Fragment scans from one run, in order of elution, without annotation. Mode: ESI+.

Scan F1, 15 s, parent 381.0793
#1 381.0792 1000
#2 203.0518 751
#3 122.0707 352
#4 118.0863 308
#5 140.0683 235
#6 205.0668 227
#7 110.0702 132
#8 144.0471 103
#9 196.8787 101
#10 123.0738 81
#11 156.0773 63
#12 130.0842 58
#13 136.0585 55
#14 201.0207 55
#15 265.1117 55

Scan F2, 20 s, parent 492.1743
#1 150.0574 1000
#2 133.0310 542
#3 104.0524 292
#4 151.0608 82
#5 152.0543 57
#6 102.0544 56

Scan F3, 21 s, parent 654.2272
#1 150.0571 1000
#2 145.0488 335
#3 133.0310 295
#4 163.0594 245
#5 127.0379 235
#6 104.0520 168
#7 85.0286 82
#8 151.0606 73
#9 147.1118 73
#10 152.0552 42

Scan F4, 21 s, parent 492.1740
#1 150.0574 1000
#2 133.0306 382
#3 104.0533 353
#4 170.0796 102
#5 152.0560 89
#6 102.0544 53
#7 151.0603 51
#8 332.1320 50
#9 147.1116 41

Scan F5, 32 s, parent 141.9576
#1 113.0288 1000
#2 112.0204 411
#3 126.0368 351
#4 70.9953 77
#5 114.0294 60
#6 136.0986 47

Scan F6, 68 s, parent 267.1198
#1 146.0598 1000
#2 188.0680 609
#3 118.0625 258
#4 144.0799 172
#5 159.0903 164
#6 123.0808 141
#7 170.0574 128
#8 147.0645 122
#9 122.0716 99
#10 144.0491 95
#11 211.1413 93
#12 119.0678 80
#13 209.0782 80
#14 132.0799 79
#15 183.1474 65
#16 189.0730 61
#17 176.0754 60
#18 125.0612 56

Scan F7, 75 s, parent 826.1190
#1 622.0287 1000
#2 188.0696 355
#3 205.0959 158
#4 623.0309 152
#5 189.0730 44

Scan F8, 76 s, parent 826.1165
#1 622.0289 1000
#2 188.0696 361
#3 623.0320 141
#4 205.0963 128

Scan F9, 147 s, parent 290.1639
#1 147.0429 1000
#2 119.0486 234
#3 139.0378 128
#4 213.1013 93
#5 123.0432 59
#6 112.0860 53
#7 91.0573 53
#8 147.1245 52
#9 127.0962 50
#10 109.0645 47
#11 70.0643 47
#12 273.1320 46
#13 255.1215 46

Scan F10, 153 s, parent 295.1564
#1 136.0746 1000
#2 119.0496 260
#3 91.0532 207
#4 137.0772 115
#5 237.1128 67
#6 120.0819 61
#7 231.1120 60
#8 147.0418 50
#9 129.1019 48
#10 123.0753 48
#11 163.0398 43

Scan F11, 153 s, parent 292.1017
#1 136.0749 1000
#2 119.0465 225
#3 91.0535 148
#4 130.0640 73
#5 161.1046 58
#6 139.0833 56
#7 237.1040 50

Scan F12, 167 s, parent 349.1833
#1 349.1833 1000
#2 86.0956 206
#3 136.0724 110
#4 188.0696 89
#5 143.1158 75
#6 347.1267 70
#7 84.0465 65
#8 129.1026 62
#9 265.1114 62
#10 229.9171 61
#11 153.0509 59
#12 130.0952 56
#13 120.0804 55

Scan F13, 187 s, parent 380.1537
#1 147.0433 1000
#2 119.0488 173
#3 252.0685 169
#4 145.0599 144
#5 148.0465 80
#6 194.0255 50
#7 129.1376 43

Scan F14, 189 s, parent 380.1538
#1 147.0429 1000
#2 119.0478 150
#3 145.0589 105
#4 148.0476 103
#5 252.0669 103
#6 195.0112 63
#7 130.0474 53
#8 204.0974 50
#9 91.0527 41
#10 239.0204 40

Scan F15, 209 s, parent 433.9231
#1 147.0434 1000
#2 204.1012 783
#3 292.2013 401
#4 275.1750 220
#5 119.0486 87
#6 221.1280 75
#7 203.1172 63
#8 218.1169 48
#9 274.1905 47

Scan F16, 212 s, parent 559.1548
#1 162.0538 1000
#2 190.0494 238
#3 208.0595 217
#4 213.1251 159
#5 163.0602 101
#6 377.2767 71
#7 395.2910 54
#8 110.0699 40

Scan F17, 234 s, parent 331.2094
#1 331.2093 1000
#2 130.0641 382
#3 257.1086 134
#4 144.0800 112
#5 258.1105 82
#6 118.9913 75
#7 98.9862 67
#8 123.0791 67
#9 314.0851 67
#10 123.0432 58
#11 329.1904 56
#12 188.0723 55

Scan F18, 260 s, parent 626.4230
#1 623.0319 1000
#2 624.0341 243
#3 541.0055 110
#4 622.0261 48
#5 542.0099 43

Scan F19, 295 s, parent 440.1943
#1 177.0527 1000
#2 145.0276 358
#3 308.0671 287
#4 117.0343 170
#5 309.0689 128
#6 123.0392 120
#7 351.0908 116
#8 181.0822 85
#9 146.0307 75
#10 237.1076 73
#11 422.1558 65
#12 440.1910 65
#13 178.0580 63
#14 209.0750 62
#15 149.0577 60
#16 193.0794 57
#17 165.0527 49
#18 195.0942 47

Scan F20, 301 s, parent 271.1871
#1 271.1864 1000
#2 123.0803 106
#3 111.0425 68
#4 137.0946 67
#5 107.0831 64
#6 98.9859 59
#7 109.0661 56
#8 139.0063 50

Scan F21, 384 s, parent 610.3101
#1 483.2489 1000
#2 542.3196 492
#3 104.1059 346
#4 484.2516 247
#5 543.3276 148
#6 146.9804 106
#7 337.2730 81
#8 461.2059 52
#9 485.2597 47

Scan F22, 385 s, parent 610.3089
#1 483.2466 1000
#2 542.3188 489
#3 104.1067 383
#4 484.2507 243
#5 543.3198 167
#6 146.9806 145
#7 123.0411 114
#8 197.0805 78
#9 200.9551 70
#10 209.0799 65
#11 461.2018 61
#12 137.0584 57
#13 253.1372 55
#14 309.1664 54
#15 485.2592 53
#16 193.0831 48
#17 293.1736 46
#18 607.3347 46

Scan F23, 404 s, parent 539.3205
#1 539.3198 1000
#2 537.3335 402
#3 181.0840 154
#4 200.9527 132
#5 295.1498 116
#6 137.0569 83
#7 191.1004 81
#8 485.2636 79
#9 123.0439 77
#10 104.1060 66
#11 195.0963 62
#12 193.0801 57
#13 221.1115 55
#14 104.9918 52
#15 253.1429 52
#16 411.1985 52

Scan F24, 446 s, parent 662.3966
#1 662.3993 1000
#2 549.3177 38
#3 255.1200 33
#4 197.0771 24
#5 195.0982 24
#6 179.0679 22
#7 385.1781 21
#8 190.9213 21
#9 123.0401 19
#10 354.0721 19
#11 251.1238 18
#12 128.9540 17
#13 209.0716 16
#14 311.1410 16
#15 336.1731 16
#16 184.0700 16
#17 251.0883 14
#18 329.1567 14

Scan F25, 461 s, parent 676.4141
#1 676.4158 1000
#2 200.9512 210
#3 197.0765 115
#4 226.9471 93
#5 336.9234 91
#6 223.0926 78
#7 137.0574 76
#8 181.0815 71
#9 271.1161 66
#10 385.1886 55
#11 277.1483 52

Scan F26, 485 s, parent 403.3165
#1 403.3156 1000
#2 123.0397 117
#3 203.0704 87
#4 109.1026 68
#5 401.3070 67
#6 329.1536 64
#7 197.0746 60
#8 277.1453 54
#9 219.0990 53
#10 255.1181 47
#11 349.1721 47

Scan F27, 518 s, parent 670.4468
#1 670.4459 1000
#2 123.0399 186
#3 137.0546 146
#4 200.9482 114
#5 209.0771 112
#6 237.1038 104
#7 181.0816 100
#8 195.0974 98
#9 311.1468 81
#10 197.0799 72
#11 138.0603 67
#12 253.0991 61
#13 253.1348 60
#14 351.1725 59
#15 251.1203 59
#16 279.1169 58
#17 251.0827 57
#18 265.1076 57

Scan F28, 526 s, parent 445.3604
#1 445.3595 1000
#2 123.0397 121
#3 255.1162 76
#4 443.3409 66
#5 443.2221 58
#6 237.1059 48
#7 253.1340 40
#8 128.9510 39
#9 183.0596 38
#10 251.1224 37
#11 195.0945 35
#12 123.0800 34
#13 295.1500 34
#14 137.0556 33
#15 311.1431 33
#16 223.0902 31
#17 181.0832 31
#18 179.0998 29

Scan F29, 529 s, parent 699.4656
#1 699.4673 1000
#2 123.0384 94
#3 253.1018 89
#4 137.0554 80
#5 211.0946 66
#6 195.0968 64
#7 271.1095 60
#8 179.0625 59
#9 209.0750 59
#10 430.8315 59
#11 251.1227 58
#12 193.0806 54
#13 351.1739 51
#14 295.1449 51
#15 381.1823 50
#16 197.0758 46
#17 226.9492 45
#18 294.8537 45

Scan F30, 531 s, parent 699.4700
#1 699.4681 1000
#2 226.9454 260
#3 123.0402 222
#4 181.0796 184
#5 197.0742 164
#6 209.0742 141
#7 195.0954 110
#8 223.0923 104
#9 137.0529 97
#10 255.1141 95
#11 158.9599 92
#12 369.1830 86
#13 177.0861 85
#14 697.3923 83
#15 327.1726 82
#16 237.1115 79
#17 385.1772 71
#18 252.8723 71

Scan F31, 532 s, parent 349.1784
#1 349.1798 1000
#2 291.1528 110
#3 293.1358 73
#4 291.1151 70
#5 184.8897 62
#6 123.0382 55
#7 263.1292 50
#8 347.1911 44
#9 277.1385 40
#10 203.0988 39

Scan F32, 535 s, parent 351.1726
#1 349.1786 1000
#2 351.1739 108
#3 293.1302 104
#4 209.0742 79
#5 181.0811 74
#6 235.1282 69
#7 163.0693 61
#8 179.0642 60
#9 291.1492 59
#10 90.9743 55
#11 123.0404 53
#12 193.0790 52
#13 132.9848 50

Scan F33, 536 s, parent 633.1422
#1 633.1415 1000
#2 123.0391 156
#3 195.0976 109
#4 255.1163 104
#5 193.0810 96
#6 631.4658 96
#7 294.8611 89
#8 237.1039 88
#9 630.4077 81
#10 137.0573 79
#11 90.9747 76
#12 361.2586 72
#13 630.0692 70
#14 226.9480 68
#15 158.9599 66
#16 181.0802 57
#17 251.1223 57
#18 631.3964 48

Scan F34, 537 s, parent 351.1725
#1 349.1765 1000
#2 351.1768 113
#3 179.0642 112
#4 295.1517 73
#5 237.1058 72
#6 181.0801 68
#7 289.2065 65
#8 209.0807 61
#9 253.1315 53
#10 132.9819 52
#11 221.1120 52

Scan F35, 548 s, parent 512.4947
#1 256.2584 1000
#2 512.4938 853
#3 283.2582 762
#4 284.2606 171
#5 257.2639 161
#6 123.0397 117
#7 228.2296 76
#8 88.0749 65
#9 274.2719 59
#10 193.0780 59
#11 209.0747 55
#12 267.1159 49
#13 237.1030 43
#14 197.0757 42

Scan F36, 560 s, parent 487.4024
#1 487.4005 1000
#2 485.3862 168
#3 123.0384 78
#4 209.0735 76
#5 181.0766 54
#6 197.0735 44
#7 281.1332 36
#8 255.1154 35
#9 137.0545 34
#10 183.0577 32
#11 223.0861 25
#12 485.2686 24
#13 90.9751 24
#14 121.0594 22
#15 184.8879 22
#16 195.0929 21
#17 269.1195 21
#18 226.9451 19

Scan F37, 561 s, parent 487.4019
#1 487.4023 1000
#2 485.3842 201
#3 123.0391 117
#4 485.2639 60
#5 197.0730 60
#6 181.0791 59
#7 137.0546 58
#8 209.0750 57
#9 211.0878 54
#10 177.0842 52
#11 237.1031 49
#12 283.1046 44
#13 221.1068 40
#14 223.0871 40
#15 183.0559 38
#16 281.1330 37
#17 297.1267 33
#18 484.4690 32

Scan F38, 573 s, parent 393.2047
#1 393.1993 1000
#2 391.2376 159
#3 193.0770 107
#4 391.1903 105
#5 123.0387 83
#6 221.1075 81
#7 279.1506 74
#8 184.8840 66
#9 277.1721 58
#10 90.9744 56
#11 265.1695 50
#12 179.0633 48
#13 123.0780 46
#14 333.1592 46
#15 237.1021 44
#16 125.0159 42
#17 195.0926 42
#18 149.0179 40

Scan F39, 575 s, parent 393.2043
#1 393.2010 1000
#2 391.2360 164
#3 209.0718 121
#4 333.1603 120
#5 193.0806 113
#6 223.0887 99
#7 333.1955 91
#8 391.1966 85
#9 123.0390 84
#10 277.1322 78
#11 121.0606 62
#12 158.9599 58
#13 191.0628 56
#14 279.1523 56
#15 265.0956 52
#16 335.1455 50
#17 251.1165 43
#18 179.1001 42

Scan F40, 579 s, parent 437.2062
#1 184.8841 1000
#2 123.0377 568
#3 237.1065 340
#4 209.0741 283
#5 181.0795 239
#6 193.0788 236
#7 267.1130 210
#8 252.8655 197
#9 435.2296 180
#10 137.0531 175
#11 307.1436 175
#12 235.1222 173
#13 191.0621 172
#14 251.1211 172
#15 163.0666 155
#16 195.0948 153
#17 379.1995 145
#18 153.0487 136

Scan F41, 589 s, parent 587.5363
#1 587.5362 1000
#2 585.4713 138
#3 197.0747 57
#4 123.0380 52
#5 195.0938 38
#6 137.0547 35
#7 529.4470 29
#8 193.0765 28
#9 255.1158 25
#10 585.2783 22
#11 211.0919 22
#12 252.8705 21
#13 311.1339 21
#14 209.0741 21
#15 267.1139 20
#16 237.1062 20
#17 181.0798 20
#18 279.1161 18

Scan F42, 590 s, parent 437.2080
#1 184.8839 1000
#2 123.0387 626
#3 193.0780 428
#4 221.1097 396
#5 181.0806 318
#6 209.0715 315
#7 237.1033 284
#8 307.1466 281
#9 435.2537 267
#10 165.0491 247
#11 223.0877 237
#12 252.8711 236
#13 191.0611 232
#14 179.0623 224
#15 435.1857 222
#16 435.2945 216
#17 251.1187 203
#18 137.0532 202

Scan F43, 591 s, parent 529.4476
#1 529.4482 1000
#2 527.4310 168
#3 123.0390 80
#4 181.0791 52
#5 197.0746 43
#6 195.0936 36
#7 137.0551 34
#8 255.1137 32
#9 237.1049 28
#10 193.0803 28
#11 526.2806 27
#12 191.0249 25
#13 121.0592 25
#14 90.9744 24
#15 158.9596 24
#16 527.2759 23
#17 223.0883 23
#18 207.0952 22

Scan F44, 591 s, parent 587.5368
#1 587.5367 1000
#2 585.4714 169
#3 123.0381 77
#4 237.1045 47
#5 137.0542 36
#6 181.0793 34
#7 197.0722 30
#8 209.0724 29
#9 252.8690 26
#10 329.1479 25
#11 325.1528 25
#12 195.0923 22
#13 267.1152 22
#14 313.1455 19
#15 253.0993 18
#16 269.1260 18
#17 211.0868 18
#18 193.0795 18

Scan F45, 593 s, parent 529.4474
#1 529.4470 1000
#2 527.4322 210
#3 123.0395 105
#4 527.3897 53
#5 158.9592 49
#6 197.0744 49
#7 137.0524 48
#8 255.1151 44
#9 195.0931 43
#10 209.0735 43
#11 237.1039 40
#12 181.0788 39
#13 526.2764 38
#14 267.1121 31
#15 200.9463 30
#16 165.0478 29
#17 221.1116 29
#18 271.1078 29

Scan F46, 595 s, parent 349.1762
#1 349.1755 1000
#2 347.1705 43
#3 293.1271 41
#4 123.0389 39
#5 235.0889 37
#6 291.1130 28
#7 237.1030 25
#8 291.1484 25
#9 347.2483 23
#10 235.1264 22
#11 179.1010 21
#12 193.0803 18
#13 293.1624 16
#14 90.9723 15
#15 221.1098 14
#16 121.0595 13
#17 279.1077 11
#18 179.0641 11

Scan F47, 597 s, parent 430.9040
#1 158.9601 1000
#2 90.9744 851
#3 226.9468 371
#4 184.8847 261
#5 123.0375 238
#6 197.0718 177
#7 429.2978 130
#8 209.0746 128
#9 181.0794 105
#10 137.0567 98
#11 179.0639 81
#12 295.1088 79
#13 429.2375 79
#14 265.0973 77
#15 311.2893 77
#16 163.0686 77
#17 313.1509 65
#18 123.1133 64

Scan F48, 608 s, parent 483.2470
#1 481.2546 1000
#2 123.0387 501
#3 237.1044 381
#4 181.0793 268
#5 483.2473 235
#6 295.1454 204
#7 195.0943 192
#8 255.1121 181
#9 137.0536 168
#10 179.0638 159
#11 253.1358 155
#12 197.0757 153
#13 235.1238 152
#14 351.1707 142
#15 209.0760 136
#16 293.1307 132
#17 183.0585 130
#18 193.0777 125

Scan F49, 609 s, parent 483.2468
#1 481.2501 1000
#2 123.0389 405
#3 181.0799 281
#4 237.1027 270
#5 223.0892 221
#6 483.2474 184
#7 177.0832 179
#8 179.0625 154
#9 295.1456 149
#10 209.0758 143
#11 195.0943 137
#12 351.1722 129
#13 221.1105 129
#14 235.1259 129
#15 255.1158 123
#16 179.1012 122
#17 193.0800 121
#18 277.1332 118

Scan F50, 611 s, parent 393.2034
#1 393.2009 1000
#2 391.2365 100
#3 391.1996 90
#4 90.9736 70
#5 163.0691 58
#6 209.0722 53
#7 221.1127 52
#8 123.0376 49
#9 193.0792 48
#10 335.1770 47
#11 235.1225 46
#12 391.2714 46
#13 195.0955 43
#14 179.0612 42
#15 121.0580 41
#16 205.0743 41
#17 191.0679 39
#18 223.0914 38

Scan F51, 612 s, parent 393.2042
#1 393.2008 1000
#2 391.2378 112
#3 223.0917 108
#4 391.1862 97
#5 333.1967 79
#6 221.1072 69
#7 90.9755 69
#8 335.1739 62
#9 193.0792 61
#10 123.0390 57
#11 237.1057 48
#12 209.0759 46
#13 181.0799 45
#14 277.1347 43
#15 179.0651 42
#16 333.1621 42
#17 277.1727 40
#18 197.0722 37

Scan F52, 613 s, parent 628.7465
#1 628.7461 1000
#2 123.0383 140
#3 137.0537 120
#4 197.0731 108
#5 181.0795 83
#6 237.1033 71
#7 329.1491 68
#8 209.0752 62
#9 253.0962 59
#10 211.0883 57
#11 255.1142 57
#12 193.0768 53
#13 183.0582 49
#14 223.0915 46
#15 251.1207 45
#16 295.1434 44
#17 195.0940 42
#18 267.1133 42

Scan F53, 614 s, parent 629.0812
#1 629.0814 1000
#2 627.5176 250
#3 123.0380 154
#4 137.0545 106
#5 237.1067 91
#6 181.0797 91
#7 255.1150 80
#8 195.0947 80
#9 329.1512 68
#10 179.0633 66
#11 251.1182 60
#12 197.0749 57
#13 209.0743 53
#14 325.1584 48
#15 269.1296 48
#16 311.1432 46
#17 267.1135 46
#18 221.1125 44

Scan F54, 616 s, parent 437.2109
#1 184.8844 1000
#2 123.0385 946
#3 193.0794 851
#4 235.1256 636
#5 251.1185 559
#6 209.0758 498
#7 181.0797 456
#8 237.1051 449
#9 435.1964 385
#10 137.0534 369
#11 267.1164 334
#12 179.0639 305
#13 307.1407 288
#14 221.1094 287
#15 435.2961 280
#16 163.0676 273
#17 435.2709 263
#18 197.0755 260

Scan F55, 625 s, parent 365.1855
#1 90.9747 1000
#2 158.9612 437
#3 237.1044 396
#4 365.1873 339
#5 226.9475 263
#6 221.1092 224
#7 123.0385 216
#8 363.2057 202
#9 193.0800 201
#10 363.1677 189
#11 179.0627 177
#12 181.0804 155
#13 305.2007 151
#14 295.1080 139
#15 251.1182 132
#16 183.0597 131
#17 184.8887 112
#18 307.1453 112

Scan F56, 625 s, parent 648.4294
#1 648.4279 1000
#2 123.0376 88
#3 329.1489 85
#4 645.5291 75
#5 137.0538 62
#6 181.0784 60
#7 197.0730 51
#8 195.0955 48
#9 251.1175 40
#10 255.1158 40
#11 211.0886 40
#12 237.1060 40
#13 325.1553 36
#14 351.1703 35
#15 646.5284 33
#16 293.1285 31
#17 293.1643 28
#18 193.0803 27

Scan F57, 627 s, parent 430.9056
#1 158.9606 1000
#2 90.9751 728
#3 226.9467 401
#4 123.0397 268
#5 209.0742 175
#6 197.0756 164
#7 193.0792 148
#8 429.3075 147
#9 255.1149 130
#10 181.0789 128
#11 184.8844 109
#12 429.2541 99
#13 195.0935 94
#14 132.9827 93
#15 319.1861 92
#16 235.1240 90
#17 375.2429 73
#18 223.0877 73

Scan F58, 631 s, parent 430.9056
#1 158.9606 1000
#2 90.9744 531
#3 226.9454 343
#4 123.0375 215
#5 255.1148 139
#6 429.3040 133
#7 181.0780 114
#8 197.0755 107
#9 209.0733 107
#10 267.1177 89
#11 295.1060 87
#12 428.2297 84
#13 183.0579 78
#14 193.0796 67
#15 121.0592 57
#16 211.0903 53
#17 179.0688 52
#18 253.0979 50

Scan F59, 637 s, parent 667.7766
#1 667.7766 1000
#2 123.0392 108
#3 226.9462 63
#4 181.0791 57
#5 158.9597 54
#6 137.0537 51
#7 197.0741 49
#8 237.1035 44
#9 195.0944 42
#10 193.0789 39
#11 223.0875 37
#12 295.1479 36
#13 211.0906 35
#14 665.4223 35
#15 293.1653 33
#16 325.1534 33
#17 329.1493 32
#18 139.0707 30

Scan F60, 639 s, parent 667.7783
#1 667.7756 1000
#2 123.0377 160
#3 226.9461 107
#4 237.1069 96
#5 197.0744 81
#6 251.1185 69
#7 158.9605 67
#8 195.0931 62
#9 295.1439 60
#10 183.0600 59
#11 181.0802 58
#12 179.1006 55
#13 137.0536 54
#14 223.0883 53
#15 329.1512 53
#16 209.0739 51
#17 193.0788 50
#18 255.1178 43

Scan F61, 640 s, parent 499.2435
#1 158.9606 1000
#2 226.9463 740
#3 123.0393 623
#4 181.0805 591
#5 90.9758 518
#6 197.0746 471
#7 237.1030 447
#8 295.1466 384
#9 209.0733 382
#10 195.0950 355
#11 137.0540 343
#12 309.1609 322
#13 255.1151 306
#14 179.0633 301
#15 497.2646 273
#16 221.1096 234
#17 183.0579 233
#18 267.1157 211

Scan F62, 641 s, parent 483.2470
#1 481.2540 1000
#2 123.0383 585
#3 181.0807 416
#4 483.2484 351
#5 209.0739 332
#6 237.1068 263
#7 193.0786 259
#8 121.0586 249
#9 235.1250 248
#10 223.0876 241
#11 137.0541 228
#12 163.0706 227
#13 195.0919 205
#14 165.0506 199
#15 255.1147 186
#16 179.0633 173
#17 177.0864 166
#18 295.1442 165

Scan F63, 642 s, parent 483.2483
#1 481.2574 1000
#2 123.0391 475
#3 181.0801 355
#4 295.1471 345
#5 251.1222 326
#6 179.0658 305
#7 351.1743 275
#8 209.0741 266
#9 237.1048 261
#10 137.0538 245
#11 279.1500 242
#12 235.1270 231
#13 221.1098 223
#14 293.1311 219
#15 255.1127 211
#16 177.0846 190
#17 195.0954 190
#18 139.0702 159

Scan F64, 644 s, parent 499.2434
#1 158.9603 1000
#2 237.1054 675
#3 181.0797 632
#4 226.9492 628
#5 123.0404 610
#6 137.0546 530
#7 90.9749 375
#8 497.2574 325
#9 295.1475 316
#10 197.0745 310
#11 193.0797 308
#12 496.3247 280
#13 223.0913 279
#14 255.1161 279
#15 209.0731 277
#16 221.1099 252
#17 179.0641 241
#18 195.0960 237

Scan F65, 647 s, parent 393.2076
#1 393.2037 1000
#2 391.2355 123
#3 193.0773 106
#4 391.1967 81
#5 123.0392 81
#6 179.0621 70
#7 223.0898 67
#8 207.1301 66
#9 333.1625 56
#10 90.9743 55
#11 195.0955 54
#12 177.0837 52
#13 391.3056 50
#14 235.1254 50
#15 237.1052 50
#16 333.1983 50
#17 181.0781 49
#18 209.0765 49

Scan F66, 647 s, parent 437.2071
#1 123.0382 1000
#2 193.0793 970
#3 209.0745 734
#4 237.1053 667
#5 435.1923 513
#6 435.2294 448
#7 197.0727 440
#8 251.1206 391
#9 179.0645 389
#10 121.0592 383
#11 191.0643 360
#12 235.1248 343
#13 223.0882 321
#14 137.0541 317
#15 235.0903 315
#16 307.1469 282
#17 381.1866 258
#18 184.8835 254

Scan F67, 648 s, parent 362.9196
#1 90.9747 1000
#2 158.9604 482
#3 361.2652 370
#4 226.9464 186
#5 123.0398 166
#6 305.2017 134
#7 361.1932 132
#8 361.2253 130
#9 307.1436 125
#10 191.0619 122
#11 193.0782 121
#12 237.1064 120
#13 361.1635 118
#14 361.1440 105
#15 291.1552 96
#16 223.0868 91
#17 255.1140 91
#18 181.0796 86

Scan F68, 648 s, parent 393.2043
#1 393.2036 1000
#2 391.2007 143
#3 335.1779 121
#4 193.0798 101
#5 391.2419 93
#6 223.0910 90
#7 209.0737 85
#8 251.1193 80
#9 123.0391 74
#10 391.2739 71
#11 333.1642 59
#12 249.1415 56
#13 235.1247 53
#14 307.1477 49
#15 279.1488 48
#16 223.1231 48
#17 207.0943 44
#18 165.0491 44

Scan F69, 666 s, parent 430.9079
#1 158.9610 1000
#2 90.9754 542
#3 226.9493 474
#4 123.0395 387
#5 429.3152 190
#6 193.0810 187
#7 137.0537 169
#8 181.0822 144
#9 223.0909 129
#10 209.0723 127
#11 197.0750 109
#12 428.2257 104
#13 297.1292 97
#14 237.1048 96
#15 255.1166 95
#16 183.0602 93
#17 429.2416 88
#18 295.1051 86

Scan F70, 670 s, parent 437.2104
#1 123.0392 1000
#2 193.0795 973
#3 209.0755 860
#4 237.1088 846
#5 181.0796 835
#6 235.1283 768
#7 179.1006 648
#8 435.1949 628
#9 251.1233 610
#10 435.2647 583
#11 267.1135 579
#12 221.1067 539
#13 121.0587 496
#14 137.0548 477
#15 179.0641 463
#16 307.1512 430
#17 165.0845 426
#18 277.1371 426

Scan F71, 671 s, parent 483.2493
#1 123.0397 1000
#2 481.2490 816
#3 181.0796 643
#4 237.1063 466
#5 351.1737 402
#6 193.0814 390
#7 295.1469 385
#8 223.0911 382
#9 483.2536 369
#10 209.0745 366
#11 235.1267 341
#12 137.0553 337
#13 255.1163 326
#14 197.0765 300
#15 179.0648 294
#16 195.0965 282
#17 121.0589 281
#18 183.0597 268

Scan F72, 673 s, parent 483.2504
#1 481.2559 1000
#2 123.0389 624
#3 237.1078 426
#4 181.0805 359
#5 209.0757 320
#6 295.1489 314
#7 255.1147 295
#8 251.1216 260
#9 193.0800 259
#10 483.2502 248
#11 195.0964 247
#12 223.0920 241
#13 197.0754 231
#14 179.0667 217
#15 221.1127 213
#16 235.1289 208
#17 293.1313 187
#18 267.1168 183

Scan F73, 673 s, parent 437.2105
#1 123.0394 1000
#2 193.0800 895
#3 209.0751 588
#4 435.2237 549
#5 267.1177 514
#6 251.1237 477
#7 435.1979 434
#8 137.0547 421
#9 237.1064 421
#10 181.0793 410
#11 163.0698 398
#12 179.0659 360
#13 435.2613 356
#14 435.3054 337
#15 293.1302 326
#16 195.0974 315
#17 197.0748 302
#18 121.0595 295

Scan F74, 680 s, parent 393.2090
#1 393.2049 1000
#2 391.2362 232
#3 391.1909 148
#4 333.2003 126
#5 209.0747 117
#6 191.0660 98
#7 235.1284 82
#8 221.1118 80
#9 193.0816 78
#10 223.0910 75
#11 335.1817 74
#12 265.1044 71
#13 191.0243 71
#14 177.0847 69
#15 123.0383 69
#16 323.1411 65
#17 277.1357 63
#18 251.0826 61

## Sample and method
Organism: Mus musculus
Mass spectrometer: maXis
Preparation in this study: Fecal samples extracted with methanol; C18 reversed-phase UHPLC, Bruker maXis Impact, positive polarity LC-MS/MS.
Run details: extract: methanol; material: feces; method: C18 RP-UHPLC, positive mode, maXis Impact
Project: SEED Mouse Fecal
Keywords: mouse, fecal, SEED
Repository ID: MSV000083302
